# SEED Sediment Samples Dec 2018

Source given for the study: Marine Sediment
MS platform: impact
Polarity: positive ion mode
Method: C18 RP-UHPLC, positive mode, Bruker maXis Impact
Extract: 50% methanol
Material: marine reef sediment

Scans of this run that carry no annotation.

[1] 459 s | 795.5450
+++ > 50 %: 795.544 | + ≤ 10 %: 200.955

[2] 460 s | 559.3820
+++ > 50 %: 559.382 | ++ 10–50 %: 158.965 | + ≤ 10 %: 90.977,216.921,556.387

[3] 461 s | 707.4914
+++ > 50 %: 707.492 | + ≤ 10 %: 706.430

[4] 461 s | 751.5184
+++ > 50 %: 751.518 | + ≤ 10 %: 216.923

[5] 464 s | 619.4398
+++ > 50 %: 619.439 | + ≤ 10 %: 331.953,393.969,413.978,415.971,455.989,475.997,477.988,540.005,541.006,558.016

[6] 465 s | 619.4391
+++ > 50 %: 619.439 | + ≤ 10 %: 393.972,455.989,475.993,477.989,540.005,558.015

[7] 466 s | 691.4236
+++ > 50 %: 691.425 | + ≤ 10 %: 128.953,158.969,216.923,218.920,226.952,283.265,307.261,620.440,621.440

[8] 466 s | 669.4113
+++ > 50 %: 669.411 | + ≤ 10 %: 95.084,158.965,177.113,200.951,281.246,283.266,307.265,308.262,326.898,336.925,533.134,622.033,626.046,666.400,667.427

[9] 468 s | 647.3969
+++ > 50 %: 647.397 | + ≤ 10 %: 200.953,307.261,308.268,576.415,582.005

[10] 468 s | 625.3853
+++ > 50 %: 622.028,625.384 | ++ 10–50 %: 540.005,623.031 | + ≤ 10 %: 307.262,308.265,331.953,353.954,393.970,413.976,415.974,455.989,475.993,477.990,541.008,558.018

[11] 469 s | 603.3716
+++ > 50 %: 603.371 | + ≤ 10 %: 133.086,307.266

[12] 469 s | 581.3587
+++ > 50 %: 581.358 | + ≤ 10 %: 133.085,307.262

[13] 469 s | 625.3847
+++ > 50 %: 622.029 | ++ 10–50 %: 540.006,623.032,625.384 | + ≤ 10 %: 331.957,351.960,393.971,413.978,415.972,455.988,475.995,477.992,541.009,558.017,559.342

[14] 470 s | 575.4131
+++ > 50 %: 575.414 | ++ 10–50 %: 307.266 | + ≤ 10 %: 95.086,128.952,144.075,158.965,175.034,308.264,507.287,538.331,553.005,573.363

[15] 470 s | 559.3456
+++ > 50 %: 559.345 | + ≤ 10 %: 95.086,307.262

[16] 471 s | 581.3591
+++ > 50 %: 581.359 | + ≤ 10 %: 133.085,140.068,158.962,307.265,515.318,515.818

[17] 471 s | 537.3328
+++ > 50 %: 537.332 | + ≤ 10 %: 95.085,307.264,308.267

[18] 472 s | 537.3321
+++ > 50 %: 537.332 | + ≤ 10 %: 200.951,307.263,308.265

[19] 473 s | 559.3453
+++ > 50 %: 559.346 | ++ 10–50 %: 493.304,493.807 | + ≤ 10 %: 89.059,158.964,200.951,226.954,494.312

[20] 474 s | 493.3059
+++ > 50 %: 493.305 | + ≤ 10 %: 307.263

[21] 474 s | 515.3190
+++ > 50 %: 515.319 | + ≤ 10 %: 80.948,135.115,307.261,308.268,375.198

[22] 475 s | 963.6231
+++ > 50 %: 963.624 | + ≤ 10 %: 226.951,307.260

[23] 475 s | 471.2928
+++ > 50 %: 471.292 | ++ 10–50 %: 200.951 | + ≤ 10 %: 307.259

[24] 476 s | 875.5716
+++ > 50 %: 875.571

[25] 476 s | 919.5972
+++ > 50 %: 919.597 | + ≤ 10 %: 200.950,226.952,304.264,644.012,787.519,788.519,831.550

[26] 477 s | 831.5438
+++ > 50 %: 831.543

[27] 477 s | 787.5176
+++ > 50 %: 787.517

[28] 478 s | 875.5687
+++ > 50 %: 875.569 | + ≤ 10 %: 140.067,158.963,200.952,216.920,226.955,336.924,743.488,744.489,873.563

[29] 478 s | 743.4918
+++ > 50 %: 743.492

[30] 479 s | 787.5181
+++ > 50 %: 787.518 | + ≤ 10 %: 786.494

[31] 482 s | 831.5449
+++ > 50 %: 831.544

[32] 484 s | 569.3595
+++ > 50 %: 567.386 | ++ 10–50 %: 569.360 | + ≤ 10 %: 226.953,283.262

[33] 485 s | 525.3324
+++ > 50 %: 523.362,525.332 | + ≤ 10 %: 283.264,284.266

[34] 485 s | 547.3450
+++ > 50 %: 547.344 | + ≤ 10 %: 90.978,140.069,200.953,216.922,545.401

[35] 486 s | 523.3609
+++ > 50 %: 523.361 | ++ 10–50 %: 283.264 | + ≤ 10 %: 200.954,243.121,262.923,284.269,285.270

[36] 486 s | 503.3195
+++ > 50 %: 503.319 | + ≤ 10 %: 128.952,283.265,284.267,501.378

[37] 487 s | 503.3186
+++ > 50 %: 503.319 | + ≤ 10 %: 128.955,283.264,284.271,501.375

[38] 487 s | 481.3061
+++ > 50 %: 481.305 | ++ 10–50 %: 479.336 | + ≤ 10 %: 89.061,199.094,216.923,226.954,283.263,284.271,460.094,479.191,479.252

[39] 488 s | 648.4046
+++ > 50 %: 648.405 | ++ 10–50 %: 307.263 | + ≤ 10 %: 89.061,128.952,140.066,177.110,200.952,226.953,308.267,309.276,582.872,613.382

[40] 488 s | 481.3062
+++ > 50 %: 481.305 | + ≤ 10 %: 80.948,283.265,479.335
